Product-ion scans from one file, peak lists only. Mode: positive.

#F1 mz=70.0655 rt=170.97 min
70.0643 100
65.1235 9
55.0401 9
43.0552 17
42.0424 16
42.0328 19

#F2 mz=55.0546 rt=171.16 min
53.0389 100

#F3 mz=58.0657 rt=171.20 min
58.0643 18
43.0424 100
42.0346 49
41.0385 17

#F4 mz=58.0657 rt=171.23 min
58.0644 100
56.0495 21
43.0428 41
42.0351 45
41.8682 10
41.0399 13

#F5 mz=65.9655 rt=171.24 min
65.9658 100
56.9631 3
49.9460 11

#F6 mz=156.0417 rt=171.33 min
128.1229 50
114.9450 100
97.9315 7
96.9762 3
96.9383 82
72.0476 10
68.9335 59
67.9358 32
52.9412 73

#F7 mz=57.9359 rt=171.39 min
57.9352 100
56.0479 5
55.9334 4
44.0505 10
43.9531 5
43.0423 8
42.0348 13

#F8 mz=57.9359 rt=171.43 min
57.9353 100
55.9343 11
43.9778 1
43.9519 13
43.0434 11
42.4787 3
42.0937 2
42.0347 62
41.0267 10

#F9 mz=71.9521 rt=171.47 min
71.9510 69
70.0630 5
57.0576 77
56.0494 56
55.9569 19
55.9346 18
55.0553 90
52.9401 7
44.0500 100
43.0180 17
42.0340 56
40.0464 4

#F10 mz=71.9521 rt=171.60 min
71.9514 37
70.0628 3
57.0580 84
56.0491 22
55.9567 7
55.9340 22
55.0547 42
53.0393 11
45.0349 13
44.2528 2
44.0803 1
44.0502 100
44.0127 7
42.0343 38

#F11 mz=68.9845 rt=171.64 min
65.9875 3
65.9660 52
55.9343 46
54.9387 30
51.9851 10
42.0553 2
42.0338 88
40.9886 100

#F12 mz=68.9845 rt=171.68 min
65.9648 100
42.0351 29

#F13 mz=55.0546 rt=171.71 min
40.0193 100

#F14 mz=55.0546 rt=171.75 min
54.9371 16
53.9669 3
53.9395 100

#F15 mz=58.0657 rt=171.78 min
58.0654 25
44.0495 20
43.0422 48
42.0346 100

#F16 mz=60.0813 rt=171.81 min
60.0813 18
45.0576 42
45.0222 5
44.3474 3
44.0790 1
44.0509 100
43.0183 9

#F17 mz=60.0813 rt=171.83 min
60.0809 8
45.4406 1
45.3142 4
45.0874 2
45.0582 61
44.1281 1
44.0500 100
44.0138 5
43.0181 44
42.0341 17

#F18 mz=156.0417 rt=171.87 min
138.1775 26
71.9262 14
70.9420 100
58.0635 42

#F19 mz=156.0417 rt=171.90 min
96.9376 30
86.9762 3
86.9453 92
82.9427 19
74.0593 5
68.0493 100
58.9431 6
56.9402 85
42.0353 71

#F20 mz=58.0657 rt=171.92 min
58.0660 87
56.0499 39
43.0427 100
42.0339 44

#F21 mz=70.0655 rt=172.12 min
70.0656 100
53.9392 10
43.1585 2

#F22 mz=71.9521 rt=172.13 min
71.9523 52
70.0657 35
57.0581 15
56.0500 35
55.9333 4
55.0551 9
44.0766 4
44.0504 100
43.9718 5
42.0339 6

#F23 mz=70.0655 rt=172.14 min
70.0654 100
43.0750 3
43.0547 77
41.9883 12
41.0395 2

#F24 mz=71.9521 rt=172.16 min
71.9523 74
70.0633 6
57.2205 2
57.0575 82
56.0499 52
55.9556 5
55.9336 5
55.3671 1
55.0547 12
54.8312 2
44.4936 1
44.2739 1
44.0735 2
44.0502 100
42.0344 19
41.1067 2
40.0809 4

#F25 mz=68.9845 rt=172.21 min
55.9637 4
55.9322 100

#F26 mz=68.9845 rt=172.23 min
65.9654 24
49.9873 56
43.0177 56
42.0339 100
41.0383 25

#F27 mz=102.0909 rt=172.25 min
84.0789 1
73.9368 8
72.9371 28
72.0826 2
67.9339 5
60.9865 100
58.0654 2
56.9351 15
56.0573 5
55.9337 2
46.0288 9
43.0177 4

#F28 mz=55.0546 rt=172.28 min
55.0065 25
54.9467 100
54.9372 20
53.9394 68

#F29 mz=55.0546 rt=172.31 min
53.0390 100

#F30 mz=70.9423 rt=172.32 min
70.9423 100
55.9337 34
54.0337 17
53.9394 92
53.0393 29
43.0545 13
42.0329 20

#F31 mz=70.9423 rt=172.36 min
70.9414 76
69.0547 9
53.9398 100
42.0558 1
42.0346 29

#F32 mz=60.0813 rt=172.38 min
60.0817 17
45.0585 13
44.0501 100
44.0140 5
43.0180 25
42.0342 4

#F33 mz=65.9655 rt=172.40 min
65.9657 100
56.9642 21

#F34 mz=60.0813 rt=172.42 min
60.0806 1
45.0581 12
44.0504 100
43.0188 42
42.0355 16

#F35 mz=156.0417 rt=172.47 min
123.8912 14
96.9354 11
72.9353 11
71.1057 1
71.0722 30
52.9407 100
51.9609 3
51.9403 49
50.9529 22
49.9430 22

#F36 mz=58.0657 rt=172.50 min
58.0648 47
43.0426 56
42.0339 100

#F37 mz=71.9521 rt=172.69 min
71.9520 52
70.0651 4
57.0928 1
57.0584 59
56.0505 25
55.9341 19
55.3139 3
55.0555 32
55.0200 2
44.0501 100
42.0351 40

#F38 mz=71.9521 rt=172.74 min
71.9515 41
70.0655 2
57.2968 1
57.0881 2
57.0576 67
56.0496 41
55.9553 4
55.9354 28
55.0544 36
53.0379 3
50.8876 1
44.1278 1
44.0498 100
42.0351 35
41.0398 9

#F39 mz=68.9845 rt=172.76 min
66.4912 22
66.4686 24
42.0348 19
41.0397 76
40.5202 5
40.4953 100

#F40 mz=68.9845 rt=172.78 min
55.9336 35
42.0342 66
41.0381 100

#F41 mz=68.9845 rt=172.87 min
68.9842 5
65.9656 44
55.9341 19
42.0346 100
41.0622 3
41.0391 98
41.0176 4
40.9965 68
40.4937 5

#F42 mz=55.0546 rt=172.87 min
54.9467 49
54.9376 100
54.0338 24
53.9398 62

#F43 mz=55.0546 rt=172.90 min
43.9595 100

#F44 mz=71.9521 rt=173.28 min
71.9525 66
70.0633 3
57.1309 2
57.0580 70
56.0501 23
55.9817 9
55.9562 10
55.9347 14
55.0543 35
53.0389 2
44.0771 2
44.0505 100
43.0562 6
42.2542 1
42.1656 1
42.0346 29

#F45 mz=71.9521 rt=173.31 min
71.9523 28
57.0581 49
56.0497 31
55.9558 7
55.9348 24
55.0544 75
53.0395 28
44.0775 2
44.0500 100
42.0345 52

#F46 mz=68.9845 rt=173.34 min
55.9311 3
42.0341 100
41.0386 27

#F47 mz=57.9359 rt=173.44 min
57.9352 100
55.9542 1
55.9339 8
44.0496 18
43.0420 32
42.0561 1
42.0338 25

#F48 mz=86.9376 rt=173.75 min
70.9409 28
69.9799 1
69.9341 100
58.0710 7
57.0576 7
53.9402 36
44.9913 11
42.9941 1
42.9654 60
40.9974 1
40.9698 34

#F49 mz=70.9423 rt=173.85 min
70.9426 100
69.0542 40
55.9338 4
53.9388 20
43.0549 7

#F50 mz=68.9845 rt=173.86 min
48.5759 28
42.0351 100
40.4954 91

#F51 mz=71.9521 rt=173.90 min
71.9529 43
57.1330 14
57.0816 3
57.0581 93
56.0494 14
55.9581 5
55.9347 5
55.2604 2
44.0768 3
44.0504 100
42.0352 8
41.0377 2

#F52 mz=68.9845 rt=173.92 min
52.9376 34
50.0012 11
48.3140 8
42.0340 100
40.4938 12
40.0415 5
40.0198 79

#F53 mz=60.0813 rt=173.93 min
60.0816 53
45.0579 15
44.2680 5
44.1421 2
44.0503 100
43.0185 42
42.1965 3
42.0334 10

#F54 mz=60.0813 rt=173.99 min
60.0818 21
45.0582 30
44.0503 100
43.1448 2
43.0428 7
43.0178 26
42.0352 3

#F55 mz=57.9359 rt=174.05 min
57.9348 100
55.9571 1
55.9345 9
47.7488 2
43.0423 41
42.3675 3
42.0594 2
42.0344 47

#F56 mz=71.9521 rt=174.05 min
71.9519 49
65.2202 1
57.0964 5
57.0576 37
56.0494 13
55.9551 2
55.9347 8
55.0544 40
44.0708 3
44.0501 100
42.0342 46
40.1536 2

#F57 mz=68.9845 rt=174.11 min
62.4846 100
55.8917 11
54.5047 13
53.0367 42
42.0820 6
41.0929 17
41.0388 14
40.0180 34

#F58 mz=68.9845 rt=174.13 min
60.7862 10
42.0334 100

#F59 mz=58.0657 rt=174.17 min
58.0668 42
55.9312 3
43.1317 4
43.0425 46
42.0343 100
41.0386 12

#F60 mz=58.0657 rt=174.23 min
58.0665 26
56.0486 34
43.0426 57
42.0352 100

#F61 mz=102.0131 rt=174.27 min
73.9355 11
72.9371 2
71.9296 4
60.9870 100
60.0455 3
58.0636 1
46.0291 14
45.0336 4

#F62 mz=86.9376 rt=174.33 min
70.9423 100
69.9354 100
57.9321 9
56.9411 38
43.0673 1
43.0421 27
43.0177 21
42.9655 12
41.9574 10

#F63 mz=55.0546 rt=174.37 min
53.0385 100

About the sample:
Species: Homo sapiens
Mass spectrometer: 6545 Q-TOF LC/MS
Project: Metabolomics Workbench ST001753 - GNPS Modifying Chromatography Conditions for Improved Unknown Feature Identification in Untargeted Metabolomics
